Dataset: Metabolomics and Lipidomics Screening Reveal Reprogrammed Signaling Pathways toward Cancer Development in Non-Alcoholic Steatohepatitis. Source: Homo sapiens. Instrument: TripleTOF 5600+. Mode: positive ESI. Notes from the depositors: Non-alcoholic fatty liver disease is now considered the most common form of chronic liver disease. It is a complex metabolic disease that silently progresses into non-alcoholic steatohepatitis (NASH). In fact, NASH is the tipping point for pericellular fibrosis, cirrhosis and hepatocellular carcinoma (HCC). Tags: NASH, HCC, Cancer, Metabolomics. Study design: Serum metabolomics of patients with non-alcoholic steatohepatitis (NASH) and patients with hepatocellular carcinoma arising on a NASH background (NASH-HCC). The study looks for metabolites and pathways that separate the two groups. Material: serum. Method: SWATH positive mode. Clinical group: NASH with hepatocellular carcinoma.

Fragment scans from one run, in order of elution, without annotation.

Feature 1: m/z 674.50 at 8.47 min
489.229 3
633.357 3
650.390 6
651.392 3
653.334 9
655.282 5
655.760 5
669.309 100
670.313 33
671.316 16
672.309 6

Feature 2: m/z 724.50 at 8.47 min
697.428 5
700.436 4
701.419 4
702.418 5
704.439 7
704.937 3
705.426 6
705.929 3
706.397 4
707.402 4
708.409 6
710.115 3
710.447 4
711.445 4
712.425 4
713.339 100
714.339 29
714.435 5
715.336 26
715.934 3
716.339 4
718.443 5
719.408 8
720.394 4
721.099 3
721.408 5
722.417 6
722.945 4

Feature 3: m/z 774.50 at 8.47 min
737.965 12
738.460 16
738.966 17
739.466 19
746.462 12
751.449 18
751.952 14
752.455 31
752.967 28
753.458 26
753.962 14
754.461 14
757.367 100
758.368 66
759.364 24
759.969 13
760.474 13
760.808 14
760.964 14
761.140 11
761.471 43
761.814 25
761.962 16
762.140 22
762.467 19
763.443 12
765.460 20
766.476 38
766.809 34
767.144 37
767.474 53
767.809 16
768.461 12
769.943 11
770.433 11
771.465 16

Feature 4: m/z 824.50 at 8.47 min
787.493 45
787.994 34
793.492 40
793.986 27
794.493 55
795.001 29
798.483 30
799.482 26
800.492 32
802.493 30
803.158 42
803.496 38
803.826 51
804.160 76
804.486 89
804.823 38
806.472 35
806.959 34
807.484 40
808.503 83
808.996 79
809.494 51
810.000 26
810.501 100
811.496 68
812.492 45
813.480 27
814.486 29
815.500 31
816.492 69
817.001 42
817.486 43
818.487 34
819.404 59
820.447 41
824.502 37

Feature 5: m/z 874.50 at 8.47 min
840.852 25
841.184 23
841.516 30
842.019 26
842.515 26
843.022 29
843.526 42
844.028 25
845.506 22
849.030 35
849.523 31
850.016 27
850.514 34
851.525 23
852.500 22
853.504 28
855.018 26
855.463 22
856.016 27
857.523 27
862.024 28
862.508 47
863.015 25
863.427 57
863.505 48
864.028 82
864.528 100
865.032 33
865.450 24
865.534 23
869.504 49
869.859 26
870.511 31
871.531 30
872.028 45
872.521 76

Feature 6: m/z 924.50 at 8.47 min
897.548 21
898.054 16
898.559 22
899.058 21
899.564 17
901.539 21
903.003 17
903.505 31
904.557 27
905.062 31
905.553 52
906.058 23
906.222 20
906.564 25
907.234 16
907.453 100
907.560 17
908.224 16
908.458 61
909.462 30
909.995 15
910.542 31
911.535 27
912.039 20
913.550 22
914.215 15
918.524 29
919.063 21
919.560 57
920.072 50
920.565 35
921.067 18
921.425 22
921.567 44
922.053 17
922.577 15

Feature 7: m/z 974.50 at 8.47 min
950.043 14
950.538 14
951.492 34
951.561 19
951.908 18
952.060 16
952.467 15
953.104 16
953.481 17
953.572 23
954.097 34
954.588 20
955.560 15
957.251 16
957.535 46
958.027 18
958.546 32
959.052 17
959.531 100
960.097 20
960.540 58
961.089 15
961.550 41
962.555 22
964.567 16
965.049 16
966.024 23
966.511 15
967.037 19
967.375 18
967.550 16
968.060 16
971.548 15
972.547 47

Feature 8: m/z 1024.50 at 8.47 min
975.107 51
976.107 61
983.609 100
984.099 69
984.621 37
987.014 50
990.614 45
992.109 43
994.099 67
994.579 49
995.083 37
1000.564 48
1002.084 55
1002.590 84
1003.609 37
1004.322 53
1005.089 61
1005.584 55
1006.585 55
1007.074 49
1007.570 47
1008.609 48
1009.129 53
1010.129 44
1012.563 42
1013.044 43
1013.567 70
1014.077 63
1014.597 71
1016.103 47
1016.625 44
1017.626 59
1018.111 44
1020.924 38
1021.569 70
1022.091 56

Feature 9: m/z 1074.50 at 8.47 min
1033.621 12
1040.627 10
1050.475 36
1050.583 13
1051.458 100
1051.627 12
1052.093 9
1052.470 34
1052.642 9
1052.866 8
1053.482 16
1054.564 15
1054.628 48
1055.618 32
1056.605 24
1058.125 10
1058.404 88
1058.608 8
1059.400 73
1060.395 25
1060.610 9
1061.407 13
1061.599 13
1062.632 8
1063.132 15
1064.174 8
1067.565 15
1068.602 19
1069.113 8
1069.609 19
1070.611 53
1071.288 12
1071.605 41
1072.071 7
1072.453 8
1072.603 26

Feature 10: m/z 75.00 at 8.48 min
51.021 6
53.001 11
53.038 6
55.055 4
58.027 5
58.063 12
58.991 4
59.052 100
60.052 11
60.080 7
60.977 4
61.026 3
61.041 10
69.044 20
70.058 10
72.080 5

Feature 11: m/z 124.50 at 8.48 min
51.024 7
53.002 5
53.039 6
55.054 11
56.052 7
58.065 100
59.049 47
59.073 23
60.051 10
65.038 38
67.048 11
70.066 6
72.080 15
73.065 24
77.038 16
79.055 11
81.066 10
89.062 8
91.055 19
92.048 5
93.034 7
93.066 7
94.066 5
105.031 5
105.068 7
107.065 7
108.077 7
109.010 7
118.062 5
118.085 86
119.087 6
120.049 5
120.080 10
121.029 14
121.067 8
122.094 12

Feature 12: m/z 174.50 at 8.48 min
59.049 29
67.054 31
73.063 44
77.037 22
84.958 39
91.054 45
93.064 22
105.067 42
107.051 22
107.084 22
109.099 28
115.056 18
117.056 22
118.085 30
119.084 19
120.079 20
121.028 27
133.063 41
135.042 62
135.103 24
141.076 26
143.079 31
149.022 100
150.122 18
151.073 22
152.139 28
155.102 21
156.081 35
157.083 39
158.093 22
162.109 22
163.037 50
163.126 21
165.067 33
170.100 41
171.143 26

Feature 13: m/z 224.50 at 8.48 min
69.069 18
77.038 23
91.055 21
93.070 26
105.071 15
111.115 21
119.049 17
121.032 12
121.064 15
129.069 16
135.044 13
141.001 13
147.077 16
149.023 100
155.068 21
158.027 17
159.065 45
161.062 24
165.053 53
167.074 13
173.085 17
177.053 24
177.127 20
179.090 14
199.172 13
204.112 15
205.158 100
206.160 17
207.176 17
209.105 14
211.146 23
214.088 15
217.109 34
219.172 24
220.181 46
222.114 21

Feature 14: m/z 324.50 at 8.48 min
69.034 9
73.028 10
89.061 86
111.047 8
120.082 55
129.056 8
133.087 100
155.076 9
155.098 8
173.084 8
175.102 8
177.113 42
197.111 9
217.114 10
219.124 10
221.142 13
227.117 11
255.114 9
261.136 11
264.119 8
269.097 9
273.125 17
279.140 15
283.180 9
296.187 84
296.687 21
302.152 9
304.702 11
305.174 12
313.158 15
314.183 11
315.143 35
316.182 52
316.684 17
317.117 11

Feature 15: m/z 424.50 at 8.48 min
87.046 20
89.060 46
133.087 87
151.098 29
155.072 18
157.088 21
177.113 36
207.033 24
221.086 31
221.137 21
275.170 19
283.177 26
295.104 31
305.151 18
311.706 18
341.022 29
371.222 20
396.753 21
397.245 19
399.260 32
400.245 19
400.273 19
402.763 17
405.761 39
406.262 28
407.170 26
408.162 18
409.181 33
409.253 19
411.225 20
413.240 100
413.742 31
415.255 95
416.250 31
418.202 46
421.747 18

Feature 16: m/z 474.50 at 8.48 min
89.059 29
133.085 44
147.066 23
155.070 16
177.114 27
207.031 16
221.086 21
281.050 15
283.174 15
341.018 85
342.021 36
343.018 20
369.122 21
429.093 38
430.092 21
431.090 22
435.255 44
443.765 23
445.121 100
446.129 31
447.119 31
448.124 23
452.289 27
453.203 27
453.345 19
454.227 18
455.249 22
457.269 20
459.286 56
460.279 25
461.294 76
461.801 34
462.144 18
462.305 23
467.217 24
472.277 23

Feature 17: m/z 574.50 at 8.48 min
89.060 8
133.087 21
177.113 13
221.140 4
265.163 3
543.299 7
544.312 3
547.332 68
548.337 19
549.342 5
560.329 7
561.326 6
562.336 7
564.358 100
565.361 44
566.361 11
569.316 10
570.339 5
571.352 5
572.360 13
572.867 7

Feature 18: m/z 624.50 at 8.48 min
89.060 13
131.072 3
133.088 36
134.092 4
155.071 4
175.098 5
177.114 25
178.118 3
221.140 9
265.166 7
309.193 6
349.187 3
353.221 4
355.073 4
503.313 3
547.335 5
587.329 19
588.330 7
591.361 91
592.367 38
593.368 11
604.357 23
605.361 11
606.356 6
608.385 100
609.391 68
610.185 4
610.394 27
611.183 4
611.393 6
613.346 28
614.346 9
620.894 3
622.374 8

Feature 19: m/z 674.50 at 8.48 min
133.085 5
650.396 7
651.394 4
653.336 8
655.283 6
655.757 6
669.309 100
670.314 31
671.311 18
672.308 5

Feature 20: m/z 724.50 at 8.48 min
713.335 100
714.342 37
715.337 22
716.339 5
719.423 4
720.419 4
721.414 4

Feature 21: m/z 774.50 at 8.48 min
750.944 15
751.446 24
751.807 13
751.958 15
752.458 38
752.961 26
753.460 29
753.960 15
754.463 20
755.440 13
757.364 100
757.935 15
758.369 44
759.367 23
760.360 13
760.467 14
760.809 19
760.967 14
761.138 14
761.469 33
761.811 30
761.949 14
762.142 27
762.457 31
762.790 16
765.475 20
766.474 34
766.808 28
767.140 58
767.477 37
767.806 19
768.461 27
769.449 14
770.446 20
771.470 12
772.471 13

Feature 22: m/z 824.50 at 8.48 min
786.480 26
787.486 31
787.996 31
792.487 26
793.491 61
794.006 40
794.492 56
795.000 33
798.490 41
798.831 25
799.491 33
799.988 24
803.498 34
803.821 58
804.157 77
804.488 77
805.465 34
806.467 33
807.488 46
807.986 27
808.491 100
808.997 56
809.495 45
809.993 25
810.508 72
811.495 65
812.492 29
812.983 24
813.475 25
815.487 28
816.491 48
816.993 31
817.484 43
818.483 27
819.396 36
824.509 51

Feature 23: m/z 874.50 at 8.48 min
842.513 25
843.023 41
843.523 50
845.511 22
849.017 21
849.518 38
850.029 37
850.526 30
851.025 26
851.495 26
853.490 25
854.490 44
855.016 28
855.513 22
856.013 26
857.520 24
858.492 22
861.498 26
861.986 23
862.483 73
863.020 26
863.439 100
863.519 37
864.028 75
864.419 61
864.531 70
865.033 34
865.420 36
865.525 22
868.504 29
869.497 47
870.502 46
871.028 26
871.530 27
872.025 42
872.534 61

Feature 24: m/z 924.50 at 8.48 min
897.541 11
898.055 11
898.538 13
899.041 17
902.499 20
903.512 19
903.995 11
904.537 21
905.056 15
905.553 19
906.061 15
906.545 20
907.223 16
907.454 100
907.863 10
908.461 40
909.471 18
909.542 14
910.540 19
911.035 15
911.515 14
912.206 11
912.553 11
913.545 15
914.555 20
915.549 14
916.039 12
916.528 14
918.036 12
918.547 14
919.562 32
920.061 34
920.563 21
921.433 16
921.574 28
922.577 16

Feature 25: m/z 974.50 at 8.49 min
950.538 13
951.046 17
951.230 16
951.490 57
951.578 16
952.038 22
952.509 19
952.580 14
953.090 16
953.537 42
954.076 14
954.221 15
954.578 24
955.511 13
956.547 20
956.933 13
957.551 38
958.024 18
958.543 37
959.046 17
959.536 100
960.087 27
960.546 96
961.095 17
961.596 20
962.062 16
962.563 25
965.017 14
965.542 16
966.043 19
966.540 26
967.080 16
967.568 14
968.531 14
971.569 13
972.550 17

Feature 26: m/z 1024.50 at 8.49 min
975.604 62
983.602 49
994.105 64
997.590 40
999.600 42
1001.596 34
1002.052 39
1002.579 63
1003.019 45
1003.489 36
1005.085 100
1005.579 52
1006.078 52
1007.074 56
1008.101 31
1008.553 33
1010.582 79
1011.617 40
1012.556 54
1013.059 60
1013.568 74
1014.085 42
1014.572 87
1015.543 36
1016.117 30
1016.568 54
1017.115 56
1017.613 33
1018.122 45
1018.923 42
1022.062 50
1022.140 32
1022.613 50

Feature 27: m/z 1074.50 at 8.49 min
806.307 6
1032.649 8
1047.156 7
1049.582 9
1050.479 38
1051.480 100
1052.492 28
1052.610 9
1052.887 8
1053.554 11
1053.627 13
1054.620 79
1055.619 42
1056.613 27
1057.641 8
1058.405 86
1058.629 10
1059.401 74
1059.591 9
1060.393 33
1061.402 12
1061.613 10
1062.620 12
1064.633 9
1065.688 7
1067.139 7
1068.604 31
1069.094 18
1069.625 22
1070.118 12
1070.595 59
1071.291 9
1071.592 45
1072.072 7
1072.183 7
1072.618 21

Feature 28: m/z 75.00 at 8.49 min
51.022 6
53.002 10
53.040 5
55.054 5
59.049 100
60.046 6
61.026 19
65.037 4
69.043 28
70.062 7
72.042 4
72.079 13

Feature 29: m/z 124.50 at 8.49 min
53.038 3
55.055 7
57.034 5
57.058 4
58.064 70
59.048 39
59.071 21
61.026 6
65.037 14
67.054 4
69.068 3
70.066 4
72.081 12
73.065 24
77.038 12
79.053 7
84.042 5
84.962 7
91.051 9
93.054 7
100.075 5
107.054 4
107.072 3
108.075 19
109.009 14
114.064 7
114.095 6
118.085 100
119.054 3
120.080 10
121.030 14
122.081 8
122.097 3

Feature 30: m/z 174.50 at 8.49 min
55.053 29
59.048 26
73.064 67
84.960 22
91.052 23
93.067 21
105.069 22
107.048 24
107.084 24
109.098 19
115.055 25
117.065 29
118.084 37
121.025 21
128.062 27
133.068 41
135.046 73
135.099 34
136.073 23
141.958 24
145.065 22
149.025 100
149.114 29
150.027 18
153.131 20
155.107 27
156.085 20
157.086 31
158.098 31
159.081 21
162.112 36
163.037 70
163.119 34
167.083 24
170.095 56
172.109 22

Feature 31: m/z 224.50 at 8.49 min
55.055 20
57.071 15
69.071 18
77.039 22
79.055 18
91.053 47
93.072 21
107.090 13
111.117 17
117.069 17
119.086 13
121.031 23
121.067 23
129.067 15
133.102 20
135.115 13
137.098 15
145.102 15
146.060 12
149.025 94
155.081 25
159.067 33
165.056 32
177.055 17
177.132 17
190.087 19
195.127 17
205.086 15
205.160 100
206.160 21
207.035 16
209.141 12
217.104 21
219.177 15
220.180 35
222.116 17

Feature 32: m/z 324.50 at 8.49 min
69.033 19
73.028 20
87.042 22
89.058 99
99.041 15
120.080 82
121.083 13
129.054 11
131.068 15
133.085 100
151.093 17
166.089 14
175.094 13
177.110 33
197.927 10
199.126 15
219.123 16
221.136 13
229.101 10
239.156 10
241.133 14
255.112 28
273.120 25
296.181 73
296.683 22
297.161 14
304.696 15
305.158 12
309.185 14
313.148 22
314.166 18
315.138 28
316.179 66
316.679 13
317.111 20

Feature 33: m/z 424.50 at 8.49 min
86.059 21
87.043 26
89.058 59
133.085 100
147.066 19
149.028 18
177.110 30
185.117 18
195.121 17
207.030 30
221.087 30
239.141 21
264.932 18
273.120 20
295.100 22
341.010 24
342.020 19
371.239 31
396.758 28
397.255 25
399.236 22
402.236 19
403.762 22
405.228 18
405.756 52
406.258 30
407.168 23
409.187 55
413.238 58
413.741 36
415.255 73
416.251 29
418.193 26
419.201 21
421.232 18
421.751 23

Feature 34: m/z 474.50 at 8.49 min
89.058 46
133.086 71
147.064 24
155.070 20
177.114 32
195.120 22
221.083 23
341.017 98
342.022 22
369.125 20
429.090 62
430.094 26
431.086 25
435.252 79
435.756 41
443.767 40
445.120 100
446.125 31
447.114 27
452.288 43
452.788 33
453.209 35
454.227 25
454.734 19
455.249 24
457.272 25
459.284 51
460.285 26
461.294 95
461.795 49
462.305 23
465.181 22
465.776 21
466.277 28
467.220 24
472.281 22

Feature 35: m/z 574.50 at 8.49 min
89.059 10
133.085 24
177.112 13
221.138 5
265.167 4
503.304 3
543.305 9
547.333 70
548.339 24
549.334 5
550.342 4
560.329 7
561.339 5
562.344 5
563.355 3
564.360 100
565.365 45
566.364 14
567.363 3
569.311 13
570.345 7
571.353 4
572.362 11
572.866 10

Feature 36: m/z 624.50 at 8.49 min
87.044 4
89.059 14
131.070 4
133.085 41
134.089 5
155.070 4
175.097 4
177.112 26
221.138 9
265.163 7
305.160 3
309.191 5
353.217 5
397.244 3
503.304 4
547.328 5
587.328 20
588.331 7
591.357 92
592.362 37
593.364 11
604.354 24
605.354 11
606.359 5
608.382 100
609.388 73
610.179 6
610.389 27
611.385 6
613.339 27
614.338 9
615.345 3
619.381 3
621.386 3
622.366 7

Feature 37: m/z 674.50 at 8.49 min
133.087 8
155.072 4
177.113 5
650.388 7
651.393 3
653.339 8
654.340 3
655.282 5
655.761 5
669.312 100
670.317 31
671.315 16
672.311 5

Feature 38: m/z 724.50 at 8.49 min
713.334 100
714.338 37
715.338 20
716.336 7

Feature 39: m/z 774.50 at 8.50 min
750.447 14
750.937 13
751.442 28
751.951 13
752.452 32
752.963 21
753.461 22
753.965 14
754.447 13
756.452 12
757.362 100
758.371 45
759.381 34
759.960 11
760.471 14
760.799 15
760.961 13
761.133 13
761.460 32
761.807 28
762.141 20
762.466 21
762.800 14
763.441 12
764.457 15
765.463 21
765.980 13
766.477 25
766.800 32
767.134 37
767.467 44
767.800 17
768.471 14
769.439 13
770.443 15
771.466 25

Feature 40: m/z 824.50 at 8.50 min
787.487 40
788.483 36
793.490 40
793.986 41
794.499 60
794.985 32
798.493 39
798.825 31
800.486 35
801.484 34
802.479 33
803.164 35
803.489 43
803.822 79
804.157 70
804.483 100
804.821 38
805.459 36
806.473 61
807.484 49
807.995 30
808.491 92
808.993 51
809.489 44
810.493 100
811.493 39
812.494 42
813.463 30
815.493 43
816.489 72
816.997 47
817.478 42
818.479 42
819.406 33
821.495 33
824.497 58
